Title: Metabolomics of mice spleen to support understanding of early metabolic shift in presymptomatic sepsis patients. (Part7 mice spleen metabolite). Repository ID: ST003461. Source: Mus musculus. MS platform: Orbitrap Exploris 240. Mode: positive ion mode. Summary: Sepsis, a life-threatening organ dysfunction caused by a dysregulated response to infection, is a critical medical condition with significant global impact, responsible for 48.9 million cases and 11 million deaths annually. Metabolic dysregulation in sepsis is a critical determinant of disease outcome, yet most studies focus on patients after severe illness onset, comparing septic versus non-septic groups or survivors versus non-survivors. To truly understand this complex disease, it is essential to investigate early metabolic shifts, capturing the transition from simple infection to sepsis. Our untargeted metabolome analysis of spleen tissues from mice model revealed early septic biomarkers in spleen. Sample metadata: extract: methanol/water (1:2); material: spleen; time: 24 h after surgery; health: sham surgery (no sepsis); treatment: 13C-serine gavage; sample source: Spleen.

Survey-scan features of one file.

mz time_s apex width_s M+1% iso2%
245.186 396 5.1e7 3 12 -
346.234 396 1.7e7 3 17 -
368.216 396 9.1e6 3 16 -
373.281 396 9.0e6 3 19 -
626.822 396 8.8e6 4 75 -
590.412 396 4.2e6 3 - -
647.825 396 3.8e6 3 75 -
86.096 396 3.4e6 3 - -
267.168 396 3.4e6 3 14 -
489.365 396 3.2e6 3 - -
619.814 397 3.1e7 4 73 -
401.287 397 2.0e7 3 19 -
413.545 397 1.0e7 4 62 -
274.176 397 8.7e6 3 12 -
233.150 398 9.5e6 3 11 -
316.223 398 3.4e6 3 16 -
663.330 399 5.4e7 4 78 -
670.338 399 1.5e7 4 83 -
328.223 399 5.9e6 3 15 -
674.321 399 3.7e6 4 80 -
294.145 400 1.4e7 3 16 -
316.127 400 9.0e6 3 15 -
203.139 400 5.2e6 3 - -
442.556 400 4.4e6 4 77 -
476.306 400 3.2e6 3 22 -
238.099 400 4.3e7 3 14 33
330.239 400 1.4e7 3 17 -
352.221 400 3.9e6 3 17 -
308.160 400 3.4e6 3 17 -
689.358 401 6.0e6 3 50 -
718.114 401 4.8e6 3 47 -
430.243 401 4.6e6 3 23 -
689.107 401 4.0e6 3 102 -
717.864 401 3.3e6 3 113 -
219.112 402 3.4e7 3 13 9
202.086 402 2.9e7 3 12 -
217.154 402 2.3e7 3 11 -
245.186 402 1.7e7 3 13 -
263.139 402 9.0e6 4 16 -
146.117 402 4.3e6 3 8 -
239.136 402 3.7e6 3 10 -
297.126 402 1.2e7 3 14 -
247.165 404 1.8e7 3 11 -
269.147 404 5.1e6 3 13 -
261.144 405 3.7e6 3 11 76
243.170 405 3.3e6 3 12 -
251.139 406 5.2e6 3 14 -
279.170 406 1.8e7 3 15 -
485.308 406 3.0e6 3 50 -
281.149 407 1.7e7 3 15 1
303.131 407 5.4e6 3 14 -
277.156 408 1.4e7 3 12 -
318.181 409 5.2e6 3 18 -
330.239 409 3.5e6 3 17 -
170.118 410 3.7e6 3 10 -
279.170 411 6.7e7 3 16 1
301.152 411 5.7e6 3 14 -
604.009 411 5.2e6 3 108 -
557.333 411 5.0e6 3 32 -
756.148 411 4.3e6 3 52 -
580.277 412 9.7e6 3 35 7
602.259 412 3.5e6 3 30 -
470.240 412 8.6e6 3 53 -
159.065 414 5.6e6 3 7 -
236.113 414 4.5e6 3 10 -
309.181 415 4.3e6 3 15 -
217.107 415 4.1e6 3 10 -
245.186 416 1.4e8 3 13 1
489.365 416 1.7e7 3 26 4
267.168 416 1.5e7 4 12 1
146.118 416 9.1e6 3 8 -
313.155 416 5.8e6 3 20 -
511.347 416 3.8e6 3 29 -
318.181 416 5.1e6 3 17 -
343.165 417 3.3e6 3 19 -
759.652 418 1.1e7 3 59 -
759.401 418 7.0e6 3 131 -
279.170 418 1.1e7 3 17 1
344.254 420 3.1e7 3 18 2
366.236 420 8.6e6 3 18 -
213.160 420 3.8e6 3 11 -
693.348 422 9.9e6 4 86 -
462.568 422 3.5e6 4 85 -
736.864 422 1.7e7 3 88 -
277.158 422 5.8e6 3 13 -
788.409 424 4.6e6 3 54 -
259.202 426 3.1e7 4 14 1
281.184 426 5.5e6 5 15 -
344.254 428 4.6e6 3 15 -
352.160 429 2.6e7 3 15 3
275.113 429 1.3e7 3 13 2
357.116 429 5.1e6 3 14 -
209.201 431 7.1e6 3 13 -
218.211 433 4.9e6 3 13 -
251.185 433 3.1e6 5 13 -
293.186 434 1.9e7 3 17 2
315.168 434 6.0e6 3 18 -
183.078 435 3.6e6 3 - -
161.096 436 3.9e6 3 12 -
163.133 439 1.6e7 3 8 -
107.070 439 7.4e6 3 - -
89.060 439 5.0e6 3 - -
358.270 440 1.7e7 3 20 -
380.252 440 8.7e6 3 20 -
171.149 443 3.3e7 3 9 -
322.210 443 4.9e6 3 - -
300.228 443 3.8e6 3 - -
200.165 443 5.7e6 3 11 -
457.339 445 8.5e6 3 25 -
796.489 445 5.4e6 3 21 -
767.063 445 3.7e6 5 - -
767.138 445 3.4e6 3 - -
796.565 445 3.2e6 3 - -
479.321 445 3.0e6 3 - -
828.307 446 4.9e6 3 - -
796.411 446 4.5e6 3 27 -
796.450 446 4.3e6 4 - -
766.915 446 3.5e6 3 16 19
767.027 446 3.4e6 3 - -
766.953 446 3.3e6 3 - -
739.668 446 3.2e6 3 - -
767.100 446 3.0e6 4 - -
828.267 446 3.0e6 3 36 -
796.334 446 3.0e6 3 - -
766.990 447 3.4e6 3 - -
796.373 447 3.3e6 3 20 53
703.634 450 1.2e7 3 52 -
703.885 450 1.1e7 3 - -
703.384 450 7.7e6 3 36 -
187.126 453 1.2e7 3 10 -
214.090 454 7.7e6 3 9 -
364.197 455 7.6e6 3 17 -
369.152 455 3.1e6 3 - -
246.243 459 5.7e6 3 14 -
226.180 463 1.3e7 3 14 -
244.191 463 5.3e6 3 - -
228.196 465 6.9e7 3 14 -
250.178 465 2.2e7 4 14 -
282.204 465 2.0e7 3 14 -
211.169 465 5.8e6 3 14 -
193.159 465 5.7e6 3 14 -
175.148 465 3.1e6 3 - -
163.112 466 1.9e7 3 13 -
135.080 466 3.4e6 3 - -
87.080 468 2.4e7 9 - -
223.064 469 1.9e7 3 - -
263.056 469 3.2e6 3 - -
158.154 472 4.5e6 3 11 -
327.008 473 1.6e7 3 10 95
251.000 473 5.3e6 3 - -
331.002 473 5.0e6 3 10 9
252.997 473 3.3e6 3 - -
393.286 475 7.6e6 3 21 -
73.065 475 8.2e6 39 - -
239.162 479 5.5e6 3 14 -
83.086 479 5.4e6 3 - -
199.169 479 4.9e6 3 11 -
338.342 480 9.5e6 20 24 3
274.274 482 3.0e7 3 18 2
101.096 482 4.8e6 7 - -
87.080 483 2.9e7 4 - -
415.212 484 1.3e7 3 25 5
432.238 484 7.9e6 3 25 5
616.176 485 5.1e7 3 49 14
87.080 485 3.0e7 5 6 -
101.096 486 6.1e6 4 - -
614.182 486 3.3e6 3 44 -
72.081 487 5.8e6 37 - -
287.269 488 1.0e7 3 16 -
231.159 488 3.2e6 3 13 -
288.290 488 3.9e6 3 16 -
87.080 489 2.8e7 10 - -
101.096 490 6.3e6 9 - -
191.143 490 3.2e6 3 14 -
279.102 493 1.3e7 4 19 2
325.144 496 5.7e6 3 20 -
223.064 496 5.5e6 3 - -
87.080 498 2.6e7 7 - -
513.322 501 3.4e6 3 55 -
557.348 501 3.1e6 3 58 -
535.335 501 3.1e6 4 59 -
491.309 502 3.1e6 3 53 -
324.274 509 3.0e6 4 16 -
87.080 509 2.6e7 10 - -
343.296 509 3.3e6 3 21 -
72.081 511 5.4e6 30 - -
299.162 511 3.7e6 3 19 -
161.096 511 2.9e6 3 12 -
101.096 515 4.8e6 4 - -
302.305 517 4.1e6 3 19 -
87.080 520 2.5e7 10 - -
245.175 520 6.4e6 4 15 -
115.039 520 4.5e6 3 6 -
171.102 520 3.1e6 4 9 -
249.185 526 3.3e6 5 19 -
101.096 527 5.2e6 11 - -
73.065 527 7.4e6 30 - -
87.080 528 2.9e7 11 - -
430.346 529 2.0e8 4 28 4
842.659 529 6.9e7 3 54 16
377.299 529 2.1e7 4 26 4
825.632 529 1.7e7 3 55 16
847.615 529 1.1e7 3 52 17
435.302 529 1.1e7 4 29 4
359.288 529 6.2e6 4 26 3
395.309 529 4.7e6 4 28 5
358.282 529 4.5e6 4 - -
93.630 529 3.0e6 2 - -
371.240 530 1.7e7 3 18 3
331.248 530 1.3e7 3 20 3
313.143 531 7.7e6 3 21 -
91.054 531 3.8e6 3 - -
205.086 532 5.1e6 4 14 -
149.023 533 7.4e6 5 9 -
279.159 533 6.7e6 3 19 -
244.227 533 5.9e6 3 15 -
87.080 536 2.6e7 7 - -
259.190 536 5.0e6 4 17 -
200.201 536 1.2e7 4 13 -
149.023 538 1.6e7 4 9 -
279.159 538 1.4e7 4 18 2
205.086 538 1.3e7 4 13 -
163.039 538 4.0e6 4 10 -
301.141 538 3.5e6 4 16 -
72.081 543 4.9e6 9 - -
297.204 543 3.0e6 4 19 -
257.211 544 4.2e6 5 16 -
87.080 544 2.8e7 11 - -
366.285 544 1.1e7 5 19 3
101.096 544 5.6e6 9 - -
371.240 545 6.5e7 5 21 3
331.248 545 3.9e7 4 20 3
349.258 545 1.4e7 5 22 3
387.214 545 3.9e6 5 20 7
101.096 548 5.2e6 3 - -
101.096 551 5.1e6 3 - -
87.080 555 2.8e7 14 - -
297.204 555 4.7e7 4 16 2
399.235 555 3.8e6 5 23 3
257.211 556 2.6e7 4 17 1
275.222 556 1.9e7 4 17 2
101.096 556 5.5e6 5 - -
460.294 557 3.9e6 4 22 4
380.337 557 3.5e6 4 24 -
251.201 557 4.1e6 4 17 -
101.096 559 5.4e6 3 - -
424.363 561 4.0e6 4 25 5
504.320 561 3.3e6 4 26 4
87.080 565 2.8e7 7 - -
468.389 565 4.1e6 4 24 5
381.298 567 4.0e6 12 - -
72.081 569 5.3e6 46 - -
101.096 578 5.6e6 20 - -
87.080 580 2.8e7 16 - -
287.222 580 2.0e7 7 17 2
245.175 580 6.2e6 4 13 -
199.169 584 2.2e7 4 14 1
111.117 584 1.1e7 4 9 -
304.248 584 7.4e6 4 18 2
87.080 600 2.7e7 18 - -
544.340 601 1.4e7 5 32 6
520.340 602 3.0e6 4 27 5
72.081 607 5.4e6 20 - -
251.047 617 6.3e6 4 13 -
72.081 628 5.2e6 120 - -
101.096 633 5.3e6 12 - -
101.096 645 5.2e6 12 - -
73.065 650 6.5e6 21 - -
101.096 659 5.4e6 6 - -
101.096 661 5.3e6 5 - -
101.096 669 5.3e6 9 - -
101.096 688 5.3e6 17 - -
101.096 693 5.4e6 20 - -
73.065 711 6.7e6 18 - -
101.096 713 5.3e6 5 - -
87.080 716 2.8e7 25 - -
101.096 716 5.4e6 7 - -
73.065 728 6.4e6 15 - -
256.263 731 4.1e6 6 16 2
73.065 740 6.4e6 8 - -
101.096 740 5.3e6 22 - -
72.081 745 5.2e6 17 - -
73.065 746 6.1e6 3 - -
72.081 750 4.6e6 16 - -
101.096 767 5.2e6 11 - -
73.065 769 6.3e6 18 - -
72.081 771 4.6e6 15 - -
73.065 773 6.1e6 3 - -
101.096 774 5.2e6 4 - -
73.065 778 7.0e6 16 - -
101.096 778 5.3e6 5 - -
87.080 779 2.8e7 5 - -
331.284 780 2.2e7 6 21 3
313.274 780 1.0e7 6 20 2
348.311 780 4.3e6 6 23 -
353.266 781 3.2e7 7 21 3
101.096 781 5.4e6 3 - -
101.096 789 5.4e6 10 - -
87.080 789 2.7e7 16 - -
73.065 791 6.3e6 6 - -
87.080 796 2.6e7 3 - -
101.096 800 5.2e6 5 - -
73.065 802 6.2e6 6 - -
87.080 803 2.7e7 12 - -
73.065 816 6.2e6 14 - -
101.096 816 5.3e6 13 - -
101.096 819 5.4e6 3 - -
87.080 822 2.6e7 11 - -
73.065 826 6.2e6 16 - -
101.096 833 5.3e6 15 - -
87.080 836 2.7e7 36 - -
101.096 845 5.2e6 6 - -
72.081 851 5.0e6 51 - -
72.081 866 5.0e6 27 - -
101.096 868 5.4e6 28 - -
101.096 880 5.2e6 6 - -
101.096 883 5.3e6 5 - -
101.096 888 5.2e6 4 - -
101.096 891 5.3e6 4 - -
